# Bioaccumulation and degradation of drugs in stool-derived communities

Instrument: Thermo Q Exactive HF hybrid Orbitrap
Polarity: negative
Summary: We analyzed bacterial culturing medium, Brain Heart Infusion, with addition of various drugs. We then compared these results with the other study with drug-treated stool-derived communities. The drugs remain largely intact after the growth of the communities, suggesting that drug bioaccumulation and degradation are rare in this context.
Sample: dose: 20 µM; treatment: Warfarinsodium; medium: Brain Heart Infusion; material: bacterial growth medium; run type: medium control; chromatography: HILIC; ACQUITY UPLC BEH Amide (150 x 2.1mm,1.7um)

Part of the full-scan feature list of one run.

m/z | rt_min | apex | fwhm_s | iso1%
302.092 | 1.60 | 2.4e5 | 3 | -
264.088 | 1.60 | 1.8e5 | 7 | -
155.046 | 1.60 | 1.6e5 | 6 | -
363.029 | 1.60 | 1.4e5 | 9 | -
414.188 | 1.60 | 3.4e5 | 8 | -
261.079 | 1.60 | 2.4e5 | 5 | -
207.008 | 1.60 | 1.5e5 | 9 | -
381.116 | 1.60 | 1.5e5 | 5 | -
301.012 | 1.60 | 1.4e5 | 21 | -
260.970 | 1.60 | 1.4e5 | 3 | -
431.161 | 1.60 | 1.3e5 | 6 | -
437.124 | 1.60 | 1.3e5 | 4 | -
191.001 | 1.61 | 3.6e5 | 7 | -
112.963 | 1.61 | 3.4e5 | 8 | -
440.166 | 1.61 | 3.0e5 | 12 | -
189.040 | 1.61 | 2.0e5 | 5 | -
236.056 | 1.62 | 6.5e5 | 9 | 15
241.190 | 1.62 | 4.4e5 | 7 | -
321.109 | 1.62 | 3.8e5 | 6 | -
389.168 | 1.62 | 3.8e5 | 5 | -
446.215 | 1.62 | 2.7e5 | 4 | -
147.026 | 1.62 | 2.4e5 | 5 | -
246.067 | 1.62 | 2.3e5 | 3 | -
187.022 | 1.62 | 2.2e5 | 7 | -
80.964 | 1.62 | 1.9e5 | 5 | -
165.019 | 1.62 | 1.9e5 | 18 | -
460.231 | 1.62 | 1.7e5 | 11 | -
73.029 | 1.62 | 1.6e5 | 6 | -
294.120 | 1.62 | 1.3e5 | 7 | -
247.063 | 1.62 | 1.1e6 | 3 | -
177.022 | 1.62 | 8.7e5 | 11 | -
393.134 | 1.62 | 7.9e5 | 4 | -
101.024 | 1.62 | 7.3e5 | 5 | -
239.077 | 1.62 | 6.7e5 | 3 | -
129.019 | 1.62 | 6.5e5 | 8 | -
362.149 | 1.62 | 4.5e5 | 7 | 32
372.160 | 1.62 | 4.2e5 | 5 | -
222.063 | 1.62 | 3.9e5 | 5 | -
181.017 | 1.62 | 3.1e5 | 7 | -
478.186 | 1.62 | 2.9e5 | 3 | -
263.104 | 1.62 | 2.2e5 | 5 | -
383.144 | 1.62 | 2.2e5 | 5 | -
457.231 | 1.62 | 2.1e5 | 7 | -
419.150 | 1.62 | 1.9e5 | 5 | -
292.997 | 1.62 | 1.8e5 | 3 | -
522.177 | 1.62 | 1.7e5 | 3 | -
461.087 | 1.62 | 1.6e5 | 4 | -
278.100 | 1.62 | 1.5e5 | 9 | -
217.013 | 1.62 | 1.3e5 | 3 | -
172.020 | 1.62 | 1.2e5 | 5 | -
254.089 | 1.63 | 1.0e6 | 4 | -
160.061 | 1.63 | 9.5e5 | 6 | -
268.105 | 1.63 | 5.0e5 | 5 | -
505.229 | 1.63 | 3.6e5 | 5 | -
107.035 | 1.63 | 2.7e5 | 4 | -
174.022 | 1.63 | 2.1e5 | 5 | -
402.188 | 1.63 | 2.1e5 | 3 | -
347.146 | 1.63 | 2.0e5 | 3 | -
614.287 | 1.63 | 2.0e5 | 5 | -
290.034 | 1.63 | 1.3e5 | 20 | -
61.987 | 1.64 | 9.1e5 | 7 | -
94.994 | 1.64 | 6.8e5 | 11 | -
218.960 | 1.64 | 6.4e5 | 5 | -
376.174 | 1.64 | 5.3e5 | 3 | -
233.028 | 1.64 | 4.0e5 | 4 | -
197.042 | 1.64 | 3.8e5 | 5 | -
134.484 | 1.64 | 2.0e5 | 3 | -
133.611 | 1.64 | 1.9e5 | 4 | -
314.136 | 1.64 | 1.8e5 | 8 | -
242.175 | 1.64 | 1.5e5 | 3 | -
410.134 | 1.64 | 1.5e5 | 5 | -
403.172 | 1.64 | 1.4e5 | 10 | -
653.352 | 1.64 | 1.3e5 | 4 | -
68.995 | 1.64 | 1.3e6 | 13 | -
277.096 | 1.64 | 1.0e6 | 7 | -
188.056 | 1.64 | 8.6e5 | 11 | -
60.279 | 1.64 | 7.4e5 | 5 | -
469.231 | 1.64 | 7.1e5 | 5 | 20
180.052 | 1.64 | 6.1e5 | 4 | -
279.093 | 1.64 | 4.3e5 | 6 | -
387.050 | 1.64 | 3.9e5 | 5 | -
170.023 | 1.64 | 3.7e5 | 5 | -
175.061 | 1.64 | 3.2e5 | 4 | -
127.000 | 1.64 | 3.1e5 | 11 | -
253.093 | 1.64 | 2.4e5 | 6 | -
120.811 | 1.64 | 2.0e5 | 4 | -
583.171 | 1.64 | 1.7e5 | 5 | -
313.032 | 1.64 | 1.6e5 | 19 | -
120.814 | 1.64 | 1.4e5 | 4 | -
188.933 | 1.64 | 1.2e5 | 3 | -
60.530 | 1.64 | 1.2e5 | 3 | -
197.129 | 1.65 | 1.4e6 | 5 | 13
60.280 | 1.65 | 7.7e5 | 4 | -
242.117 | 1.65 | 6.2e5 | 4 | -
285.055 | 1.65 | 5.7e5 | 5 | 22
167.055 | 1.65 | 5.3e5 | 5 | -
325.081 | 1.65 | 5.3e5 | 6 | -
313.131 | 1.65 | 2.6e5 | 7 | -
616.299 | 1.65 | 2.2e5 | 3 | -
255.026 | 1.65 | 2.0e5 | 37 | -
239.015 | 1.65 | 2.0e5 | 3 | -
139.006 | 1.65 | 1.9e5 | 4 | -
381.019 | 1.65 | 1.5e5 | 5 | -
333.018 | 1.65 | 1.4e5 | 7 | -
173.045 | 1.65 | 1.3e5 | 6 | -
237.007 | 1.66 | 4.2e5 | 3 | -
374.172 | 1.66 | 2.9e5 | 9 | -
341.044 | 1.66 | 2.8e5 | 5 | -
309.107 | 1.66 | 2.8e5 | 5 | -
339.096 | 1.66 | 1.9e5 | 5 | -
395.076 | 1.66 | 1.9e5 | 4 | -
527.182 | 1.66 | 1.9e5 | 4 | -
349.013 | 1.66 | 1.8e5 | 9 | -
224.005 | 1.66 | 1.7e5 | 5 | -
114.055 | 1.66 | 1.5e5 | 2 | -
146.987 | 1.66 | 1.3e5 | 8 | -
140.035 | 1.66 | 3.8e5 | 6 | -
273.109 | 1.66 | 2.5e5 | 10 | -
358.162 | 1.66 | 1.8e5 | 4 | -
220.098 | 1.67 | 3.7e5 | 8 | -
247.056 | 1.67 | 1.8e5 | 6 | -
460.122 | 1.67 | 1.4e5 | 3 | -
111.019 | 1.68 | 1.4e6 | 3 | -
570.242 | 1.68 | 2.9e5 | 5 | -
373.089 | 1.68 | 2.4e5 | 5 | -
121.297 | 1.68 | 1.9e5 | 3 | -
484.988 | 1.68 | 1.8e5 | 3 | -
495.118 | 1.69 | 8.9e5 | 4 | 21
72.266 | 1.69 | 4.4e5 | 4 | -
208.061 | 1.69 | 3.9e5 | 8 | -
471.173 | 1.69 | 3.8e5 | 3 | -
518.226 | 1.69 | 3.8e5 | 3 | 31
299.034 | 1.69 | 3.4e5 | 6 | -
163.070 | 1.69 | 3.0e5 | 5 | -
529.125 | 1.69 | 2.1e5 | 3 | -
477.083 | 1.69 | 2.1e5 | 2 | -
285.019 | 1.69 | 1.6e5 | 5 | -
121.299 | 1.69 | 1.4e5 | 3 | -
89.265 | 1.69 | 1.2e5 | 3 | -
342.987 | 1.69 | 1.3e6 | 4 | -
327.024 | 1.69 | 1.0e6 | 4 | 13
110.024 | 1.69 | 9.4e5 | 4 | -
200.056 | 1.69 | 6.9e5 | 4 | -
60.765 | 1.69 | 5.8e5 | 4 | -
118.040 | 1.69 | 5.4e5 | 5 | -
244.059 | 1.69 | 4.8e5 | 4 | -
388.993 | 1.69 | 4.2e5 | 4 | -
152.035 | 1.69 | 3.5e5 | 4 | -
404.131 | 1.69 | 3.3e5 | 5 | -
361.089 | 1.69 | 3.0e5 | 3 | -
381.061 | 1.69 | 2.9e5 | 4 | -
413.184 | 1.69 | 2.9e5 | 5 | -
494.122 | 1.69 | 2.8e5 | 3 | -
421.093 | 1.69 | 2.1e5 | 4 | -
252.088 | 1.69 | 2.0e5 | 7 | -
234.956 | 1.69 | 2.0e5 | 4 | -
416.131 | 1.69 | 1.9e5 | 3 | -
391.136 | 1.69 | 1.8e5 | 3 | -
487.114 | 1.69 | 1.7e5 | 2 | -
542.227 | 1.69 | 1.6e5 | 3 | -
432.126 | 1.69 | 1.3e5 | 4 | -
66.143 | 1.69 | 1.3e5 | 2 | -
232.975 | 1.69 | 1.2e5 | 4 | -
333.094 | 1.70 | 8.9e5 | 3 | -
60.766 | 1.70 | 8.2e5 | 4 | -
72.268 | 1.70 | 5.2e5 | 4 | -
459.174 | 1.70 | 2.9e5 | 3 | -
487.132 | 1.70 | 2.5e5 | 2 | -
371.071 | 1.70 | 2.3e5 | 4 | -
472.104 | 1.70 | 1.7e5 | 4 | -
153.030 | 1.70 | 1.6e5 | 4 | -
205.091 | 1.70 | 1.6e5 | 6 | -
245.077 | 1.70 | 1.3e5 | 5 | -
347.073 | 1.71 | 1.1e6 | 3 | 18
339.065 | 1.71 | 6.5e5 | 3 | -
452.131 | 1.71 | 4.9e5 | 3 | -
379.082 | 1.71 | 4.7e5 | 3 | -
405.115 | 1.71 | 4.1e5 | 4 | -
311.050 | 1.71 | 3.9e5 | 3 | -
385.089 | 1.71 | 3.7e5 | 3 | -
103.003 | 1.71 | 3.2e5 | 10 | -
341.040 | 1.71 | 2.6e5 | 4 | -
389.062 | 1.71 | 2.6e5 | 4 | -
534.294 | 1.71 | 2.4e5 | 4 | -
288.109 | 1.71 | 2.4e5 | 6 | -
344.074 | 1.71 | 2.2e5 | 4 | -
507.141 | 1.71 | 1.9e5 | 3 | -
89.263 | 1.71 | 1.4e5 | 5 | -
448.158 | 1.71 | 8.4e5 | 3 | 24
322.105 | 1.71 | 6.9e5 | 4 | -
136.028 | 1.71 | 5.2e5 | 4 | -
92.024 | 1.71 | 4.2e5 | 4 | -
503.200 | 1.71 | 2.6e5 | 3 | -
100.003 | 1.71 | 1.9e5 | 10 | -
360.998 | 1.71 | 1.8e5 | 4 | -
504.184 | 1.71 | 1.5e5 | 4 | -
244.082 | 1.72 | 5.5e5 | 8 | 17
262.039 | 1.72 | 4.9e5 | 5 | -
518.145 | 1.72 | 4.7e5 | 3 | 27
451.067 | 1.72 | 3.8e5 | 3 | -
493.125 | 1.72 | 2.1e5 | 3 | -
281.026 | 1.72 | 1.9e5 | 5 | -
200.092 | 1.72 | 1.7e5 | 10 | -
282.091 | 1.72 | 1.6e5 | 6 | -
263.071 | 1.73 | 7.5e5 | 4 | -
354.106 | 1.73 | 5.7e5 | 6 | -
260.114 | 1.73 | 5.6e5 | 5 | -
245.114 | 1.73 | 3.9e5 | 6 | -
141.019 | 1.73 | 3.6e5 | 5 | -
402.128 | 1.73 | 3.2e5 | 2 | -
112.962 | 1.73 | 3.1e5 | 9 | -
235.082 | 1.73 | 2.3e5 | 4 | -
358.198 | 1.73 | 2.1e5 | 5 | -
131.045 | 1.73 | 1.8e5 | 4 | -
331.022 | 1.73 | 1.8e5 | 11 | -
173.926 | 1.73 | 1.6e5 | 3 | -
182.045 | 1.73 | 1.5e5 | 6 | -
190.017 | 1.73 | 1.4e5 | 8 | -
198.088 | 1.74 | 1.3e6 | 5 | -
366.014 | 1.74 | 6.7e5 | 5 | -
383.132 | 1.74 | 6.1e5 | 6 | 22
386.132 | 1.74 | 5.6e5 | 3 | -
136.991 | 1.74 | 4.9e5 | 7 | -
476.179 | 1.74 | 4.8e5 | 3 | -
370.100 | 1.74 | 4.3e5 | 3 | -
435.119 | 1.74 | 3.4e5 | 4 | -
273.146 | 1.74 | 3.2e5 | 7 | -
475.159 | 1.74 | 2.7e5 | 3 | -
471.185 | 1.74 | 2.6e5 | 3 | -
335.111 | 1.74 | 2.3e5 | 3 | -
488.179 | 1.74 | 2.1e5 | 2 | -
258.098 | 1.74 | 1.8e5 | 3 | -
349.127 | 1.74 | 1.6e5 | 3 | -
296.125 | 1.74 | 1.5e5 | 4 | -
78.275 | 1.74 | 1.3e5 | 4 | -
567.196 | 1.74 | 7.3e5 | 3 | 24
364.067 | 1.74 | 3.3e5 | 3 | -
490.194 | 1.74 | 2.6e5 | 3 | -
204.981 | 1.74 | 1.9e5 | 4 | -
347.111 | 1.74 | 1.7e5 | 2 | -
72.992 | 1.74 | 1.4e5 | 14 | -
293.114 | 1.74 | 1.3e5 | 3 | -
281.088 | 1.75 | 1.3e6 | 7 | -
188.002 | 1.75 | 1.1e6 | 5 | -
78.025 | 1.75 | 9.3e5 | 4 | -
78.023 | 1.75 | 9.1e5 | 5 | -
155.082 | 1.75 | 7.4e5 | 3 | -
169.098 | 1.75 | 6.2e5 | 4 | -
201.088 | 1.75 | 6.1e5 | 5 | -
139.050 | 1.75 | 4.0e5 | 3 | -
412.020 | 1.75 | 3.2e5 | 5 | -
200.069 | 1.75 | 3.2e5 | 3 | -
317.978 | 1.75 | 2.8e5 | 4 | -
127.050 | 1.75 | 2.5e5 | 4 | -
313.650 | 1.75 | 1.9e5 | 5 | -
267.010 | 1.75 | 1.8e5 | 10 | -
247.039 | 1.75 | 1.7e5 | 3 | -
310.551 | 1.75 | 1.7e5 | 5 | -
407.017 | 1.75 | 1.7e5 | 4 | -
78.274 | 1.75 | 1.6e5 | 4 | -
302.562 | 1.75 | 1.3e5 | 4 | -
238.072 | 1.75 | 1.3e5 | 5 | -
191.049 | 1.76 | 8.4e5 | 4 | -
512.157 | 1.76 | 7.1e5 | 3 | 30
399.152 | 1.76 | 5.4e5 | 3 | -
167.082 | 1.76 | 5.1e5 | 4 | -
411.153 | 1.76 | 3.8e5 | 3 | -
408.116 | 1.76 | 3.6e5 | 4 | -
300.157 | 1.76 | 3.4e5 | 4 | -
267.060 | 1.76 | 3.3e5 | 4 | -
540.176 | 1.76 | 3.1e5 | 3 | -
413.168 | 1.76 | 3.1e5 | 3 | -
433.134 | 1.76 | 3.0e5 | 3 | -
421.134 | 1.76 | 2.7e5 | 2 | -
350.051 | 1.76 | 2.4e5 | 3 | -
292.083 | 1.76 | 2.2e5 | 5 | -
201.034 | 1.76 | 1.9e5 | 5 | -
453.072 | 1.76 | 1.8e5 | 3 | -
220.065 | 1.76 | 1.7e5 | 3 | -
441.200 | 1.76 | 1.7e5 | 3 | -
188.933 | 1.76 | 1.5e5 | 11 | -
254.045 | 1.76 | 1.4e5 | 3 | -
116.544 | 1.76 | 1.4e5 | 2 | -
313.013 | 1.76 | 1.4e5 | 6 | -
277.119 | 1.76 | 1.3e5 | 3 | -
413.241 | 1.76 | 1.3e5 | 4 | -
403.130 | 1.76 | 1.3e5 | 3 | -
317.007 | 1.76 | 1.3e5 | 3 | -
212.070 | 1.76 | 1.3e5 | 4 | -
249.055 | 1.76 | 1.3e6 | 5 | -
541.172 | 1.76 | 1.3e6 | 3 | 25
61.987 | 1.76 | 8.0e5 | 7 | -
148.043 | 1.76 | 8.0e5 | 6 | -
329.135 | 1.76 | 6.9e5 | 4 | 15
458.146 | 1.76 | 6.6e5 | 3 | -
411.225 | 1.76 | 5.1e5 | 5 | 22
474.094 | 1.76 | 4.0e5 | 2 | -
305.042 | 1.76 | 2.8e5 | 4 | -
146.045 | 1.76 | 2.8e5 | 10 | -
426.244 | 1.76 | 2.7e5 | 8 | -
349.075 | 1.76 | 2.4e5 | 5 | -
263.104 | 1.76 | 2.4e5 | 4 | -
202.018 | 1.76 | 1.9e5 | 3 | -
116.542 | 1.76 | 1.8e5 | 3 | -
310.997 | 1.76 | 1.6e5 | 5 | -
385.173 | 1.76 | 1.5e5 | 2 | -
328.152 | 1.76 | 1.5e5 | 9 | -
291.099 | 1.77 | 8.5e5 | 3 | -
321.109 | 1.77 | 8.0e5 | 2 | -
298.997 | 1.77 | 6.1e5 | 4 | -
526.227 | 1.77 | 2.9e5 | 3 | -
299.125 | 1.77 | 2.1e5 | 5 | -
290.034 | 1.77 | 1.7e5 | 3 | -
595.285 | 1.77 | 1.7e5 | 4 | -
368.183 | 1.77 | 1.6e5 | 6 | -
206.013 | 1.77 | 1.4e5 | 3 | -
465.072 | 1.77 | 1.3e5 | 3 | -
382.162 | 1.77 | 1.3e5 | 2 | -
502.252 | 1.78 | 2.1e5 | 2 | -
190.072 | 1.78 | 1.6e5 | 4 | -
187.018 | 1.78 | 1.6e5 | 4 | -
132.029 | 1.78 | 1.4e5 | 11 | -
373.123 | 1.78 | 1.4e5 | 3 | -
358.144 | 1.78 | 3.5e5 | 5 | -
174.022 | 1.78 | 1.5e5 | 5 | -
328.188 | 1.79 | 9.5e5 | 6 | 16
290.115 | 1.79 | 7.0e5 | 3 | 14
348.178 | 1.79 | 6.4e5 | 3 | 16
362.092 | 1.79 | 4.5e5 | 5 | -
336.120 | 1.79 | 2.8e5 | 3 | -
141.019 | 1.79 | 2.5e5 | 3 | -
362.193 | 1.79 | 2.4e5 | 3 | -
339.065 | 1.79 | 1.3e5 | 2 | -
360.105 | 1.79 | 1.2e5 | 1 | -
113.035 | 1.80 | 8.9e5 | 2 | -
356.121 | 1.80 | 5.4e5 | 4 | 14
360.178 | 1.80 | 3.6e5 | 3 | 16
162.042 | 1.81 | 4.0e5 | 3 | -
250.057 | 1.81 | 3.0e5 | 3 | -
102.948 | 1.81 | 2.4e5 | 12 | -
404.183 | 1.81 | 1.3e5 | 5 | -
453.211 | 1.81 | 1.2e5 | 3 | -
75.008 | 1.81 | 1.0e6 | 2 | -
165.078 | 1.81 | 6.9e5 | 3 | 7
338.110 | 1.81 | 1.6e5 | 3 | -
204.051 | 1.82 | 2.7e5 | 3 | -
262.091 | 1.82 | 1.5e5 | 3 | -
211.083 | 1.82 | 1.4e5 | 3 | -
146.938 | 1.83 | 1.1e6 | 44 | -
186.113 | 1.83 | 1.0e6 | 5 | -
294.028 | 1.83 | 2.8e5 | 3 | -
309.101 | 1.83 | 2.5e5 | 3 | -
350.143 | 1.83 | 2.2e5 | 3 | -
184.074 | 1.83 | 1.9e5 | 4 | -
282.156 | 1.83 | 1.6e5 | 3 | -
114.019 | 1.83 | 1.6e5 | 4 | -
173.104 | 1.83 | 1.4e5 | 9 | -
342.106 | 1.83 | 1.1e6 | 4 | 12
143.045 | 1.83 | 1.1e6 | 4 | 6
245.078 | 1.83 | 4.8e5 | 4 | 9
224.114 | 1.83 | 3.4e5 | 3 | -
169.061 | 1.83 | 1.7e5 | 4 | -
330.078 | 1.83 | 1.4e5 | 3 | -
212.104 | 1.83 | 1.3e5 | 4 | -
89.024 | 1.84 | 1.5e6 | 8 | -
241.083 | 1.84 | 5.8e5 | 4 | -
319.078 | 1.84 | 3.6e5 | 4 | -
124.040 | 1.84 | 2.7e5 | 29 | -
405.115 | 1.85 | 1.4e5 | 3 | -
425.241 | 1.86 | 1.2e6 | 8 | -
184.061 | 1.86 | 7.1e5 | 3 | 10
298.054 | 1.86 | 1.9e5 | 3 | -
197.056 | 1.86 | 1.5e5 | 7 | -
314.136 | 1.86 | 1.4e5 | 10 | -
367.151 | 1.86 | 1.3e5 | 3 | -
745.358 | 1.86 | 7.7e5 | 4 | 46
99.044 | 1.86 | 5.0e5 | 5 | -
313.114 | 1.86 | 3.5e5 | 3 | -
261.088 | 1.86 | 2.7e5 | 3 | -
245.114 | 1.86 | 2.5e5 | 5 | -
323.098 | 1.86 | 2.1e5 | 3 | -
216.087 | 1.86 | 1.6e5 | 7 | -
485.262 | 1.86 | 1.4e5 | 4 | -
600.250 | 1.87 | 1.4e6 | 9 | 36
101.024 | 1.87 | 8.6e5 | 2 | -
119.034 | 1.87 | 8.3e5 | 12 | -
215.049 | 1.87 | 3.7e5 | 3 | -
209.104 | 1.87 | 2.1e5 | 3 | -
154.062 | 1.87 | 1.8e5 | 3 | -
174.933 | 1.87 | 1.6e5 | 5 | -
191.997 | 1.87 | 1.4e5 | 4 | -
327.168 | 1.87 | 1.3e5 | 5 | -
508.278 | 1.87 | 1.3e5 | 3 | -
467.251 | 1.87 | 1.3e5 | 3 | -
275.039 | 1.88 | 4.8e5 | 3 | -
187.042 | 1.88 | 1.5e5 | 4 | -
341.108 | 1.88 | 1.4e5 | 5 | -
263.058 | 1.88 | 1.4e5 | 9 | -
229.119 | 1.88 | 4.6e5 | 9 | -
112.964 | 1.88 | 1.9e5 | 4 | -
